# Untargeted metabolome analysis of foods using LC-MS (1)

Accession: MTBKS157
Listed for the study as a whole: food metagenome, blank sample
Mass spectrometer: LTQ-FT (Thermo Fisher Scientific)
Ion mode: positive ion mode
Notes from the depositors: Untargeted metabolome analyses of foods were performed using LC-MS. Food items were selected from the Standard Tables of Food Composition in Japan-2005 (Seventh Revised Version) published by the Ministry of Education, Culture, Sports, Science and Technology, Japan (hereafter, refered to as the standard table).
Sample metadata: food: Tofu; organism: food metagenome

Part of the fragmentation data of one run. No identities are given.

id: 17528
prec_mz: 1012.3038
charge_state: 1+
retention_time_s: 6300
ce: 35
Mz: [341.0981,356.1090,429.1228,504.0043,575.6184,683.5413,684.5544,701.5236,702.5297,703.6234,715.4229,719.6510,994.8073,995.8062]
rel_int: [11,11,26,9,9,62,10,100,25,61,14,16,9,22]

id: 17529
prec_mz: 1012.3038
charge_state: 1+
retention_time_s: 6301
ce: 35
Mz: [343.2609,353.2651,371.9686,431.1819,683.4360,684.9976,701.4606,702.3750,703.7096,704.6015,716.7281,719.5767,946.5625,964.3318]
rel_int: [11,7,8,9,87,19,100,18,99,13,8,12,8,26]

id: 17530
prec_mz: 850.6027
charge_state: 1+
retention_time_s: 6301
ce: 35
Mz: [522.4766,541.5638,543.4692,643.4781,663.6758,679.5624,680.4020,702.5923,716.4752,783.4068,797.3382,801.5042,802.4864,815.8777]
rel_int: [44,100,60,38,31,86,47,30,91,71,57,36,36,31]

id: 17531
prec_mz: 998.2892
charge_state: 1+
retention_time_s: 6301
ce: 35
Mz: [337.2485,337.9800,430.9231,498.3228,635.9417,641.4678,653.2101,674.6927,742.9960,843.6154,914.0195,972.4102,980.7156,981.4893]
rel_int: [100,23,71,41,18,25,40,26,30,33,38,60,22,19]

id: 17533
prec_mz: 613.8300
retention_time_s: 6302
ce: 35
Mz: [247.2575,309.2874,339.8364,369.3533,391.0767,567.6154,577.4149,595.5692]
rel_int: [23,21,58,30,12,25,67,100]

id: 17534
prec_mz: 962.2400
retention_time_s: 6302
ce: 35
Mz: [671.2620,943.9169]
rel_int: [98,100]

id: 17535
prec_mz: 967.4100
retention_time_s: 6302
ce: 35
Mz: [549.9351,915.4156]
rel_int: [100,78]

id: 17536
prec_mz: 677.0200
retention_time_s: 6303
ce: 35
Mz: [569.0720,630.8901,656.4626,658.7590]
rel_int: [21,88,100,40]

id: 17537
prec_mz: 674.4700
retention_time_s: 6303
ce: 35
Mz: [241.1177,244.0971,303.0628,389.8733,452.2521,527.3539,593.2018,598.1884,630.8397,632.8220]
rel_int: [19,50,16,47,38,29,49,49,14,100]

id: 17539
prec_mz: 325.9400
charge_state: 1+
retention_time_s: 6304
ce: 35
Mz: [197.1222,213.1043,267.9802,269.1757,270.2526,282.8121,284.7549,302.9958,304.0598,308.3854]
rel_int: [3,2,14,42,5,8,100,2,1,4]

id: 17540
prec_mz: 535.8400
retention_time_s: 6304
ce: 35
Mz: [290.9506,296.8728,352.7358,371.3164,408.2720,429.9693,444.8730,470.4068,480.0839,494.6911,516.1431,517.2517,518.6196,526.1703]
rel_int: [30,62,62,17,69,10,27,12,12,9,13,100,19,31]

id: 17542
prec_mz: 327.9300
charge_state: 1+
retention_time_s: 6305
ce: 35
Mz: [130.9626,141.0642,153.0020,212.1989,265.7108,284.0329,286.7689,304.7910,306.7963,309.3258,311.1126,314.0889]
rel_int: [11,5,6,6,3,9,100,3,7,4,5,19]

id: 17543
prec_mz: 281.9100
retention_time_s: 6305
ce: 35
Mz: [110.9016,121.0031,135.0160,149.0538,162.9854,183.0645,191.1468,195.0905,212.1993,240.8968,247.1658,265.2070]
rel_int: [2,2,1,4,4,1,2,2,1,100,26,38]

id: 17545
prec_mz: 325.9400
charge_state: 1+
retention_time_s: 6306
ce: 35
Mz: [177.1463,213.1913,227.9411,238.9753,254.0790,255.2724,268.1413,269.2529,282.9956,284.8834,302.7790,305.0241,311.7271,317.2299]
rel_int: [3,2,2,4,2,4,20,100,3,28,3,4,5,2]

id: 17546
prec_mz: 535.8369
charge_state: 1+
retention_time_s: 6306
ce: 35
Mz: [311.8892,377.6823,380.3248,392.1240,424.0350,473.5145,489.4047,494.5032,504.3547,509.0058,510.2662,512.6020,526.7408,530.2776]
rel_int: [11,14,13,12,94,14,35,100,15,12,25,19,26,14]

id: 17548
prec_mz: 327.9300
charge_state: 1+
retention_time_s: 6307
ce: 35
Mz: [215.2036,227.0887,282.0431,283.9854,284.8123,286.7037,299.7733,307.0067,307.8185,309.2853,310.1252,311.3052,315.7805,319.6716]
rel_int: [4,5,4,5,5,100,6,15,4,20,9,3,4,8]

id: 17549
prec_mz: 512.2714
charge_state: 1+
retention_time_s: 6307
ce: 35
Mz: [189.2339,389.3395,446.8132,453.3079,453.9108,459.4788,466.4966,467.1165,470.9012,476.1004,488.3551,492.0359,493.7648,503.1516]
rel_int: [18,12,20,33,37,12,54,29,100,14,23,71,22,24]

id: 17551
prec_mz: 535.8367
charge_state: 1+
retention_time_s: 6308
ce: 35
Mz: [311.9064,424.1019,489.5381,490.5496,494.1235,494.7849,498.7055,499.6111,504.3510,508.8085,514.5687,515.5411,517.2261,524.6608]
rel_int: [49,100,43,43,60,92,29,50,39,23,56,47,77,24]

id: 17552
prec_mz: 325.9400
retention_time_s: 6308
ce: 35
Mz: [212.2003,238.9672,268.1256,269.2366,270.2368,283.8526,284.8833,294.6793,302.9428,305.0977,307.0842,307.9301,310.1695,313.7843]
rel_int: [3,2,24,100,14,2,25,2,3,16,3,3,3,4]

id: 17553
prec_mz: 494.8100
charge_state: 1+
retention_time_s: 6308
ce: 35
Mz: [453.8285,470.9736]
rel_int: [100,4]

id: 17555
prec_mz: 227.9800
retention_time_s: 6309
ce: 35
Mz: [186.8655,200.1997,216.0944]
rel_int: [100,2,3]

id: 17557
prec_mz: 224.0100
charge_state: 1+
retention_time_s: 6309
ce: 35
Mz: [179.8911,182.8719,200.8578,203.3255]
rel_int: [1,100,6,3]

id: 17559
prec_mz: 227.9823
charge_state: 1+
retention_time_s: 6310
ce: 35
Mz: [186.8926,191.4271,199.9188,207.3601,216.2656]
rel_int: [100,1,2,9,4]

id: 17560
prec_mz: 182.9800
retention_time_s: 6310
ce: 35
Mz: [141.8450,159.7637]
rel_int: [100,2]

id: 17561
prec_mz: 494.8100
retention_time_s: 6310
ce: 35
Mz: [453.8097,470.9580,473.9035]
rel_int: [100,6,4]

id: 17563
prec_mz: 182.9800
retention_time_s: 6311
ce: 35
Mz: [141.8243,159.6770]
rel_int: [100,2]

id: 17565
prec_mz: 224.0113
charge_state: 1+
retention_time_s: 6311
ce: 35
Mz: [182.8581,200.7275,203.4170]
rel_int: [100,6,3]

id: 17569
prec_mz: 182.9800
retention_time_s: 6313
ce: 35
Mz: [138.9850,141.8412,159.7903]
rel_int: [1,100,2]

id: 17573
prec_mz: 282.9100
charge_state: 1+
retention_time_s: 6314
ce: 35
Mz: [241.9185,262.0899,262.9610,265.1120,270.8455,271.7294]
rel_int: [100,11,2,4,2,1]

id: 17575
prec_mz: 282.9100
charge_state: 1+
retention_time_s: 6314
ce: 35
Mz: [241.9163,247.1889,262.0976,262.9149,265.0683,267.1460,270.7590]
rel_int: [100,2,10,4,4,1,2]

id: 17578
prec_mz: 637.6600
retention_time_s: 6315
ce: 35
Mz: [547.7301,557.3079,565.3132,591.1492,593.6494,594.5919,596.5669,601.0189,602.2779,608.1570,614.8713,616.6286,619.8973,621.9176]
rel_int: [80,22,34,35,78,56,79,100,37,21,34,52,67,99]

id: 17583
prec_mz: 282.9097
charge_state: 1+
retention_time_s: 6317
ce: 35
Mz: [241.9247,247.1783,262.0412,262.9361,265.0844,266.1387,267.0771,269.3284]
rel_int: [100,2,11,4,6,1,1,2]

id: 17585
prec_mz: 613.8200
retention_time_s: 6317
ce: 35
Mz: [523.7587,567.6964,571.9144,572.7763,576.4720,578.2613,584.0548,589.1827,592.6949,593.6658,595.9860,599.3283,601.9743,605.2217]
rel_int: [79,21,30,92,21,18,26,30,100,40,18,22,30,19]

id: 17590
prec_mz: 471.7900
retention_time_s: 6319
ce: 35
Mz: [407.3925,425.9815,428.7861,431.6613,442.4211,449.7585,451.0905,451.7707,452.7317,453.9011,457.7616,460.1879,462.8637,464.9988]
rel_int: [7,14,7,9,12,10,100,25,13,94,22,16,21,17]

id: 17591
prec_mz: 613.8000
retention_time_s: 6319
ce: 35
Mz: [523.7696,531.2899,539.7584,570.4276,572.1242,572.8033,576.8575,577.4789,590.0755,592.0825,592.8477,599.1146,600.0411,602.2393]
rel_int: [100,14,14,15,20,43,35,25,14,35,46,35,29,17]

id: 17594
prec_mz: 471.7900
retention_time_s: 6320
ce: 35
Mz: [217.8864,429.1140,430.1570,430.8610,434.4693,435.4483,439.7645,447.8461,450.9919,451.8403,453.7792,457.7793,459.7545,462.3023]
rel_int: [12,14,67,28,12,21,15,17,100,17,98,41,30,11]

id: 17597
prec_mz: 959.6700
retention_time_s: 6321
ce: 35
Mz: [390.1752,784.0508,811.4593,830.6939,907.3213,913.2847,935.8496]
rel_int: [29,25,11,100,28,16,26]

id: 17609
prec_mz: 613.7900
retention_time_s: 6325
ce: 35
Mz: [523.2294,523.9080,541.5263,559.5010,568.0173,568.8068,572.4907,576.6776,591.0643,592.7770,593.6807,598.6249,599.4955,604.5321]
rel_int: [28,70,11,10,15,11,15,23,26,100,10,71,12,15]

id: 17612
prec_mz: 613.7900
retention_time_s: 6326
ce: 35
Mz: [480.2100,483.7256,523.9269,541.8160,548.6601,569.7130,572.3934,576.7976,581.6408,590.2296,593.1966,598.1352,600.0714,607.0884]
rel_int: [37,16,46,36,43,21,100,45,33,15,50,56,24,36]

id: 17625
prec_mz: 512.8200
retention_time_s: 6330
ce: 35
Mz: [453.8972,466.8295,468.5181,471.4577,476.0424,484.3929,485.2463,490.4177,492.0253,494.7319,497.1367,499.7051,500.9774,504.1955]
rel_int: [100,88,4,12,3,8,7,3,11,7,3,3,7,5]

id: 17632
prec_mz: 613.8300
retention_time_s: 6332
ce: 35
Mz: [523.2094,523.8324,539.6204,541.4731,567.8558,572.4174,576.6724,583.7673,589.9821,591.7276,592.8945,593.8110,600.1713,601.1570]
rel_int: [25,100,40,99,30,48,38,36,29,55,78,37,24,25]

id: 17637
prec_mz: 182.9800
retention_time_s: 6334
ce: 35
Mz: [137.8955,138.9611,141.8227,159.6408]
rel_int: [1,4,100,2]

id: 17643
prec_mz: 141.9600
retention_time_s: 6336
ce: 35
Mz: [97.8555,113.8672]
rel_int: [100,6]

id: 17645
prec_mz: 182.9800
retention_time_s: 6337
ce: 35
Mz: [138.8607,141.9609]
rel_int: [5,100]

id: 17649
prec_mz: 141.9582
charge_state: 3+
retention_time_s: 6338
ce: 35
Mz: [97.7998,113.7406,159.7290]
rel_int: [100,6,1]

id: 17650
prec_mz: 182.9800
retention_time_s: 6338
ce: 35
Mz: [138.8339,141.8457]
rel_int: [6,100]

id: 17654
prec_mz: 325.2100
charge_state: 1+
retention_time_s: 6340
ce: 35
Mz: [213.2006,241.1131,268.2126,269.1834,280.8954,284.0076,284.8791,302.7113,304.3117,305.3473,306.8357,309.8167,311.2138,315.6719]
rel_int: [3,2,28,100,5,3,26,9,3,2,8,3,8,7]

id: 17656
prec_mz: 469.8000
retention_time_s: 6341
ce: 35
Mz: [423.8549,428.7576,432.9522,433.8534,441.2556,449.0685,449.9578,451.9065,455.5077,456.3623,457.9571,458.7196,460.5222,461.4791]
rel_int: [23,23,39,32,25,100,26,59,61,35,20,20,71,13]

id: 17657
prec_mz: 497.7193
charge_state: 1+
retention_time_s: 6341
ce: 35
Mz: [363.8019,407.8423,453.8643,456.9464,460.2269,474.4981,477.0626,478.9767,479.9285,483.2418,485.5900,487.0970,487.7567,488.4156]
rel_int: [13,20,14,25,14,34,100,20,71,20,33,29,18,17]

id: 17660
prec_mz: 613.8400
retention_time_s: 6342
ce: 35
Mz: [523.7900,524.9388,541.5894,567.7891,576.9149,577.6872,585.1896,590.3344,591.4304,593.0643,594.9995,598.0419,599.8643,601.0974]
rel_int: [100,27,18,16,15,24,21,40,26,38,42,21,26,18]

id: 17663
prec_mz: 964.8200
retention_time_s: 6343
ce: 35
Mz: [482.5795,837.4901,854.5887,859.5910,874.3758,890.5564,904.2053,906.0330,907.2542,908.1024,918.4130,919.5574,923.3813,949.5429]
rel_int: [21,51,100,13,18,17,66,35,97,62,15,78,26,61]

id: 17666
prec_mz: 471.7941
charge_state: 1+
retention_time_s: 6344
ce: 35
Mz: [400.2217,412.0221,426.0514,430.5167,434.4931,435.3221,443.7994,448.8398,450.8351,452.6660,453.9098,460.4245,461.1197,462.9641]
rel_int: [17,16,19,67,71,18,20,45,100,27,76,56,52,30]

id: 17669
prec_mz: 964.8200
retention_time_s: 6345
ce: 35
Mz: [718.2376]
rel_int: [100]

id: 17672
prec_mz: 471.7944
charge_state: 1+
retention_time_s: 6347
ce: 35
Mz: [383.8766,424.0849,425.9142,427.4878,430.4702,434.4657,443.4834,449.4859,453.7543,457.3170,458.2683,459.8063,462.1782,464.6913]
rel_int: [20,11,13,18,20,67,13,23,100,45,41,25,27,23]

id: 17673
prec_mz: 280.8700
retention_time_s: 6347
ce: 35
Mz: [197.1799,239.9009,249.0738,262.7773,265.0218,270.9094]
rel_int: [1,2,4,100,51,2]

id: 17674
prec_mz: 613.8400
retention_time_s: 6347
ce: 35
Mz: [383.7657,523.0900,523.8221,532.0807,541.4911,555.4197,567.7023,569.1491,577.1893,583.4569,586.1800,590.3599,595.2173,602.8001]
rel_int: [28,46,87,41,85,35,91,37,100,51,54,76,44,27]

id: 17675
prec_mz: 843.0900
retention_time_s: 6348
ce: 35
Mz: [592.4067,652.2039,713.6799,714.7359,753.7847,769.4684,770.5883,794.3818,805.7700,807.1420,813.7658,819.7348,823.5626,828.7424]
rel_int: [19,20,100,38,18,22,42,58,39,40,22,19,78,32]

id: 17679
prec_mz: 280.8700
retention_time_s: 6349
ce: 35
Mz: [239.1243,240.0305,249.0408,259.7706,262.8231,265.0367,267.1848,271.8433]
rel_int: [1,2,3,1,100,55,3,1]

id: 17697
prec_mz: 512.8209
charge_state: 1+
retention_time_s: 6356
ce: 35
Mz: [438.7021,453.7524,460.3151,466.8870,470.0938,471.1605,476.5691,477.3685,484.5627,490.0364,492.2054,495.0115,498.6036,503.4199]
rel_int: [7,90,3,100,3,11,3,2,6,4,5,7,4,8]

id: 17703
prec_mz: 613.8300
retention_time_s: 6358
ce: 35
Mz: [396.2240,523.6502,534.5556,541.3772,549.8486,577.3095,595.2462]
rel_int: [15,61,6,39,7,100,42]

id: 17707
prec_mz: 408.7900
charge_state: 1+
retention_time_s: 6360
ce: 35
Mz: [315.1355,317.9592,318.8808,320.1433,365.7718,368.0625,390.7672,396.3875,397.3797]
rel_int: [2,2,100,1,1,1,1,12,3]

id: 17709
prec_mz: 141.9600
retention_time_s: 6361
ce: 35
Mz: [97.8994,113.9577]
rel_int: [100,5]

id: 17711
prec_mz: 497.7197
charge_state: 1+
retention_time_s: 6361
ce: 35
Mz: [363.8100,403.0548,409.2152,451.6836,454.2868,456.8834,460.7740,469.7094,477.8112,479.9182,484.4149,485.7171,489.0363,493.4042]
rel_int: [47,30,30,51,54,45,63,100,38,31,34,46,92,37]

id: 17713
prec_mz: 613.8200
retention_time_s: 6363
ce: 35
Mz: [523.7986,524.4688,539.7289,541.7184,557.2258,567.3776,568.3604,586.1639,587.2833,589.6624,591.1386,593.2333,596.2898,601.8033]
rel_int: [100,23,10,32,12,37,12,13,18,25,23,14,13,21]

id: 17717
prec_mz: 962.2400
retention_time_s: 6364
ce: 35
Mz: [571.0519,804.3326,832.3415,871.4553,881.5488,888.6644,916.8073,923.3161,925.0194,934.0347,944.2415,946.5693]
rel_int: [14,22,28,60,30,53,14,9,83,100,35,33]

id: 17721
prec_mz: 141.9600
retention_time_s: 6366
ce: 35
Mz: [97.9006,113.8305]
rel_int: [100,6]

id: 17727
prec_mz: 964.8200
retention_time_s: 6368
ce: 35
Mz: [270.2517,834.9739,866.7674,874.6454,890.5707,938.2599]
rel_int: [41,41,42,64,100,91]

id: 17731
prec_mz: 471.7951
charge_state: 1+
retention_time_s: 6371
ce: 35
Mz: [381.7072,409.6914,439.9997,443.4842,444.2030,444.8571,448.3322,453.7939,457.2716,458.2530,461.2975,462.3929,463.5566,467.4476]
rel_int: [8,5,6,10,8,5,5,100,11,6,13,14,10,5]

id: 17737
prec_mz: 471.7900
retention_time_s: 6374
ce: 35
Mz: [381.8591,407.9513,425.9601,434.3867,439.3311,444.2647,447.8841,448.7787,451.4969,453.8314,456.5106,457.4164,458.3911,462.7549]
rel_int: [6,6,4,11,4,16,13,5,14,100,11,29,15,11]

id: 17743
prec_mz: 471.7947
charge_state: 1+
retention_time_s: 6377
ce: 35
Mz: [364.7817,395.4706,424.8538,425.8533,430.7260,434.5086,436.1890,438.4018,440.3833,447.4237,450.9392,453.9274,458.3339,464.9114]
rel_int: [23,31,16,21,24,27,18,17,24,41,31,100,54,43]

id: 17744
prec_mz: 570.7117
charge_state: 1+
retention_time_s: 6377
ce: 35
Mz: [464.8029,480.8431,495.8599,496.8249,506.8328,524.5963,525.8554,533.3210,534.2269,550.0012,555.7181,557.7552,561.7495,565.5656]
rel_int: [4,56,4,100,2,3,3,3,3,3,2,6,3,2]

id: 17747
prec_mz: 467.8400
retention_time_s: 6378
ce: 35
Mz: [363.8996,377.7729,386.4029,408.8547,444.0682,446.1086,447.2537,448.0956,449.6683,452.2129,453.2984,455.1758,458.7757,462.4595]
rel_int: [23,16,4,100,11,5,6,6,14,9,9,5,5,8]

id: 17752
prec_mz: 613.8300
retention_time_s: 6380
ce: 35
Mz: [523.8962,525.8293,540.1673,541.4445,549.8716,567.8731,569.7271,577.2535,579.1751,595.9371,599.8442,601.1391,604.4567,606.4263]
rel_int: [100,9,14,33,9,30,27,7,26,9,32,7,33,23]

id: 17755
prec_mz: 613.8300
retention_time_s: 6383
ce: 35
Mz: [523.8068,576.9587,586.2897,593.3152]
rel_int: [73,13,27,100]

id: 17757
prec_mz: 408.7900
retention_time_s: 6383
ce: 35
Mz: [201.9131,258.1295,317.0308,318.8461,319.8787,321.0672,336.6979,348.1941,351.8968,364.0849,395.0097,397.0184,399.9262]
rel_int: [4,2,1,100,1,3,3,7,2,3,4,5,6]

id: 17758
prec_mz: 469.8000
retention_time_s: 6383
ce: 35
Mz: [261.0248,357.9468,409.8364,411.1834,441.8685,442.8242,445.3138,452.0590,454.4665,455.8557,460.3960,464.4751]
rel_int: [18,19,22,16,25,49,88,17,7,62,100,42]

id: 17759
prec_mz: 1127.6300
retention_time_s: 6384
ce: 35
Mz: [324.4005,542.3193,645.5294,799.1127,935.8593]
rel_int: [58,100,34,30,33]

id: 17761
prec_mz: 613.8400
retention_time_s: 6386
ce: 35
Mz: [255.4754,273.8663]
rel_int: [100,48]

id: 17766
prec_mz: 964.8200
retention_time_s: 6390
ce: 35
Mz: [414.6049,681.2925,926.1440,936.9965]
rel_int: [19,31,24,100]

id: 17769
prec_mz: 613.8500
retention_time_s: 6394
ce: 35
Mz: [373.1819,384.8526,581.3632]
rel_int: [100,99,23]

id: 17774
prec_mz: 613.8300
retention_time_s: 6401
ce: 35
Mz: [208.7099,246.5460,521.9638]
rel_int: [23,100,28]

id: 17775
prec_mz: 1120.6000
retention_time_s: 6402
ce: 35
Mz: [399.3360,1057.3993]
rel_int: [67,100]

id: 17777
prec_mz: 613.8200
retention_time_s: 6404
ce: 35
Mz: [446.1432]
rel_int: [100]

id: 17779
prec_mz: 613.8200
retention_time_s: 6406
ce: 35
Mz: [427.1305]
rel_int: [100]

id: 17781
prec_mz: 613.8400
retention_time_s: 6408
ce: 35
Mz: [403.5380]
rel_int: [100]

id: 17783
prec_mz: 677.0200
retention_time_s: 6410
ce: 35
Mz: [231.7724,426.5617,635.1319]
rel_int: [100,55,25]

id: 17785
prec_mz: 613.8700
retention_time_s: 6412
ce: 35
Mz: [258.2376]
rel_int: [100]

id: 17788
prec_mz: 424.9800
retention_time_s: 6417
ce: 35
Mz: [369.3035]
rel_int: [100]

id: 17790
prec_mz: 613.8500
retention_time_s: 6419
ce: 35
Mz: [404.0618,452.4688,467.4844]
rel_int: [100,27,50]

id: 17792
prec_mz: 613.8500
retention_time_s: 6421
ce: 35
Mz: [322.3617,376.8851]
rel_int: [18,100]
